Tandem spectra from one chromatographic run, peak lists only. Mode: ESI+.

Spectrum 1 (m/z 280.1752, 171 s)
>33%: 80.9481 / 84.9599 / 149.0237 / 150.0271 / 251.9518
8-33%: 102.9706 / 107.9672 / 126.0779 / 233.9421 / 239.9342
<8%: 56.9651 / 62.9820 / 78.9558 / 82.9451 / 96.9222 / 120.9811 / 155.1048 / 204.9345 / 221.9242 / 232.9294 / 265.8831 / 269.9634

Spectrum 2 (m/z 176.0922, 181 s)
>33%: 84.9600 / 176.0924
8-33%: 102.9707
<8%: 66.0612 / 85.0815 / 107.9668 / 116.0710 / 116.9864 / 120.9811 / 125.9866 / 130.0172 / 133.9670 / 143.9973 / 145.0148 / 158.0680 / 158.0814 / 161.9620

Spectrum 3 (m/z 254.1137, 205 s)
>33%: 84.9598 / 98.9845 / 104.1077 / 124.0403 / 150.0566 / 157.1756 / 164.0712 / 194.0820 / 208.0969 / 236.0926 / 240.0975
8-33%: 52.9580 / 54.9734 / 68.9708 / 74.9220

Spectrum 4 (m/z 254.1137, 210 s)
>33%: 71.9020 / 87.0452 / 124.0399 / 210.1631 / 236.0927

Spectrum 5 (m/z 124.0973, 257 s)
>33%: 81.9633 / 84.9600
8-33%: 102.9706
<8%: 56.9653 / 72.0559 / 84.0445 / 98.0603 / 108.0447 / 120.9813

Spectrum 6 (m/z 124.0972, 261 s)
>33%: 81.9633 / 84.9600
8-33%: 102.9707
<8%: 56.9652 / 72.0558 / 84.0444 / 98.0607 / 108.0447 / 108.0807 / 120.9812

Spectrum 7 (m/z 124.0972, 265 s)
>33%: 81.9633 / 84.9600
8-33%: 102.9706
<8%: 56.9651 / 72.0559 / 82.9472 / 84.0445 / 98.0602 / 108.0447 / 120.9813

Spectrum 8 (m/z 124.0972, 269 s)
>33%: 81.9633 / 84.9600
8-33%: 102.9706
<8%: 56.9653 / 69.0703 / 72.0559 / 84.0448 / 98.0605 / 108.0445 / 111.0318 / 120.9815

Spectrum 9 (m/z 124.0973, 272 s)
>33%: 81.9633 / 84.9600
8-33%: 102.9708
<8%: 56.9653 / 72.0560 / 84.0446 / 84.0813 / 98.0603 / 111.0319 / 120.9813

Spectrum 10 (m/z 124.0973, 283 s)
>33%: 81.9633 / 84.9600
<8%: 56.9652 / 72.0560 / 82.9474 / 83.0609 / 84.0447 / 96.0448 / 102.9707 / 111.0324 / 120.9814

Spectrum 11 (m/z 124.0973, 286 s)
>33%: 81.9633 / 84.9600
<8%: 56.9652 / 83.0609 / 84.0449 / 96.0445 / 98.0606 / 102.9705 / 108.0451 / 120.9818

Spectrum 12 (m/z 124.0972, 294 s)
>33%: 81.9633
8-33%: 84.9600
<8%: 56.9652 / 84.0449 / 84.0559 / 102.9706 / 108.0446 / 120.9815

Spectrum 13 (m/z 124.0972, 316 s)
>33%: 81.9633
8-33%: 84.9600
<8%: 56.0499 / 56.9651 / 83.0606 / 84.0448 / 98.0718 / 102.9706

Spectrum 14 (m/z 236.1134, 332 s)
>33%: 114.0778
8-33%: 124.0623 / 126.0777 / 160.0691 / 204.9341
<8%: 72.0556 / 104.8702 / 159.0664 / 163.0396 / 191.0571 / 204.9012

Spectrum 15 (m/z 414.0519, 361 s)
>33%: 296.0249 / 297.0090 / 322.0408
8-33%: 219.0221 / 280.0053 / 281.0139 / 285.0090 / 306.0465 / 324.0565
<8%: 122.0604 / 132.0448 / 176.9873 / 193.9908 / 237.0348 / 278.0141 / 280.0323 / 294.9911 / 298.0161 / 299.0250 / 313.0051 / 323.0510 / 368.0455

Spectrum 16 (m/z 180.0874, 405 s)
>33%: 84.9600 / 162.0552
8-33%: 53.0590 / 102.9707 / 129.9816 / 134.0603 / 135.0688 / 147.9921 / 151.8646 / 169.2009

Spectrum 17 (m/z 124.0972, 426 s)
>33%: 81.9633
<8%: 72.0559 / 84.0448 / 84.9599 / 102.9708 / 109.0644

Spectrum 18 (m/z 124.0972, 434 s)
>33%: 81.9633
<8%: 72.0559 / 84.0447 / 84.9599 / 102.9709 / 108.0447 / 108.0639

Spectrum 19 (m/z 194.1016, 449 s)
>33%: 135.0444
8-33%: 58.0655 / 96.0686 / 158.0988
<8%: 83.0607 / 84.9601 / 85.9588 / 95.0607 / 102.9704 / 107.0495 / 114.0915 / 123.0918 / 124.0411 / 129.9814 / 132.1023 / 134.0599 / 139.0873 / 147.9921 / 148.0763 / 151.0755 / 166.0862 / 176.0708

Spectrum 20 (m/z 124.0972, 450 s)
>33%: 81.9633
<8%: 64.9367 / 72.0559 / 84.0447 / 84.9598

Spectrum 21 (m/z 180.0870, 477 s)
>33%: 84.9599 / 89.0603 / 91.0540 / 120.0803 / 126.0779 / 134.0601 / 152.0710 / 152.1072 / 162.0546 / 162.0901
8-33%: 79.9388 / 85.0281 / 117.0542 / 117.9810

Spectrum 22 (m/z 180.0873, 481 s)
>33%: 84.9600 / 86.0119 / 91.0542 / 120.0814 / 126.0779 / 134.0122 / 134.0607 / 148.0395 / 152.0713 / 152.1079 / 153.0666 / 162.0561 / 162.0916 / 163.0396
8-33%: 93.1214 / 95.9151 / 109.0305

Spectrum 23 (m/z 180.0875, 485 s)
>33%: 84.9598 / 85.0285 / 95.0609 / 120.0811 / 126.0778 / 127.0396 / 129.9811 / 134.0118 / 134.0606 / 140.1754 / 152.0714 / 162.0551 / 180.0844
8-33%: 86.0599 / 104.8924 / 110.0330

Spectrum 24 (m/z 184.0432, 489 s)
>33%: 102.0917 / 166.0504
8-33%: 107.9602 / 148.0398
<8%: 58.0655 / 82.0654 / 84.9599 / 88.0759 / 111.0919 / 122.0971 / 138.0554 / 138.0923 / 138.1027 / 139.1236 / 151.9501 / 152.0348 / 152.0713 / 152.1186 / 166.0870 / 167.0164 / 170.0450

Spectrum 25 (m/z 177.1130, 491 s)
>33%: 100.9587
8-33%: 86.9430 / 144.9483 / 149.0238 / 162.9588
<8%: 82.0526 / 87.8838 / 88.1208 / 96.9955 / 98.9847 / 102.9380 / 107.0861 / 121.0288 / 121.1018 / 126.0778 / 130.9329 / 131.0863 / 147.0920 / 148.9437 / 149.0970 / 159.0470 / 159.0806

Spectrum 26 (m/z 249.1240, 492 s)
>33%: 98.9846
8-33%: 59.0497 / 156.0121 / 157.0157 / 185.0910
<8%: 95.0494 / 95.0607 / 96.0643 / 102.8712 / 108.0448 / 109.0481 / 115.8632 / 126.0780 / 137.0656 / 212.8583 / 227.8971

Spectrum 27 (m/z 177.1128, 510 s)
>33%: 100.9586 / 149.0236
8-33%: 86.9429 / 144.9485 / 162.9589
<8%: 72.0559 / 80.0499 / 96.9955 / 98.9592 / 98.9844 / 102.9377 / 107.0860 / 117.0547 / 118.9687 / 126.0775 / 130.9330 / 131.0859 / 148.9431 / 150.0672 / 159.0815 / 159.0926 / 160.0515

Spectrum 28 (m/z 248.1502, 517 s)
>33%: 83.0805 / 146.1008 / 184.0290 / 233.1414
8-33%: 51.9122 / 88.9696

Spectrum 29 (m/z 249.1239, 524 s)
>33%: 98.9845
8-33%: 59.0495 / 233.0672
<8%: 52.0057 / 117.0548 / 126.0784 / 133.8889 / 148.0475 / 158.9276

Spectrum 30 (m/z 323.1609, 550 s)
>33%: 53.9515 / 83.0604 / 83.8940 / 91.0547 / 96.0683 / 201.7944 / 220.0502 / 240.2027 / 253.7298

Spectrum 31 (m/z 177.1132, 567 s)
>33%: 100.9587
8-33%: 75.0444 / 86.9429 / 144.9488 / 149.0240 / 162.9588
<8%: 95.0609 / 95.0859 / 96.9954 / 98.9844 / 102.9381 / 103.0392 / 114.9383 / 126.0780 / 130.9328 / 131.0860 / 135.0113 / 148.9435 / 149.0713 / 149.0964 / 159.0466 / 159.0814

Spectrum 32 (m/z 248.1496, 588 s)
>33%: 99.0919 / 216.1025 / 231.1259
<8%: 230.0817

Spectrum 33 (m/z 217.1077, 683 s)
>33%: 186.0668
8-33%: 109.9585 / 156.0742
<8%: 78.0304 / 83.9990 / 89.0904 / 95.0865 / 101.0601 / 111.0439 / 112.0479 / 121.0335 / 121.0648 / 123.0810 / 151.0765 / 153.9475 / 159.1031 / 171.9599 / 173.0823 / 174.0850 / 189.1291 / 190.0866

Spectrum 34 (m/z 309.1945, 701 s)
>33%: 78.0242 / 80.9482 / 106.0221 / 123.0448 / 149.0604 / 175.0762 / 190.2158 / 270.9397
8-33%: 52.0769

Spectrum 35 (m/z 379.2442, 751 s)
>33%: 62.0603 / 80.9479 / 82.9451 / 83.0605 / 96.0686 / 102.0914 / 121.0648 / 149.0602 / 184.0984 / 363.1897

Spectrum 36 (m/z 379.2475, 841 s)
>33%: 80.9481 / 82.9452 / 83.0605 / 90.9766 / 95.0856 / 96.0684 / 98.0606 / 102.0915 / 123.0920 / 147.0444 / 149.0605 / 361.1945 / 379.2444
8-33%: 62.9823 / 89.0600 / 257.3148

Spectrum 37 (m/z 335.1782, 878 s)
>33%: 246.9946 / 277.0052
8-33%: 62.9819 / 80.9480 / 133.0654 / 134.0688 / 149.0236 / 262.9893 / 265.0049 / 292.9982 / 295.0164 / 305.0372 / 307.0155
<8%: 82.9452 / 95.0855 / 99.0811 / 109.1017 / 111.0920 / 119.0495 / 122.0687 / 232.9771 / 275.0272

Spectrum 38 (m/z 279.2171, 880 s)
>33%: 149.0238
8-33%: 219.0576
<8%: 57.0703 / 201.0469

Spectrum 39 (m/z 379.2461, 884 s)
>33%: 80.9480 / 81.0701 / 82.9458 / 83.0606 / 84.0811 / 95.0858 / 96.0684 / 98.0601 / 121.0654 / 133.0657 / 149.0603 / 150.0639 / 205.0865
8-33%: 90.9765 / 109.1026 / 142.9179 / 209.9496

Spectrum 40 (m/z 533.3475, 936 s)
>33%: 80.9479 / 88.1021 / 107.0490 / 125.0000 / 133.0655 / 177.8112 / 195.8483 / 225.2240 / 236.9140 / 318.0263 / 473.1135
8-33%: 209.9522

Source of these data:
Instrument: Q Exactive
Study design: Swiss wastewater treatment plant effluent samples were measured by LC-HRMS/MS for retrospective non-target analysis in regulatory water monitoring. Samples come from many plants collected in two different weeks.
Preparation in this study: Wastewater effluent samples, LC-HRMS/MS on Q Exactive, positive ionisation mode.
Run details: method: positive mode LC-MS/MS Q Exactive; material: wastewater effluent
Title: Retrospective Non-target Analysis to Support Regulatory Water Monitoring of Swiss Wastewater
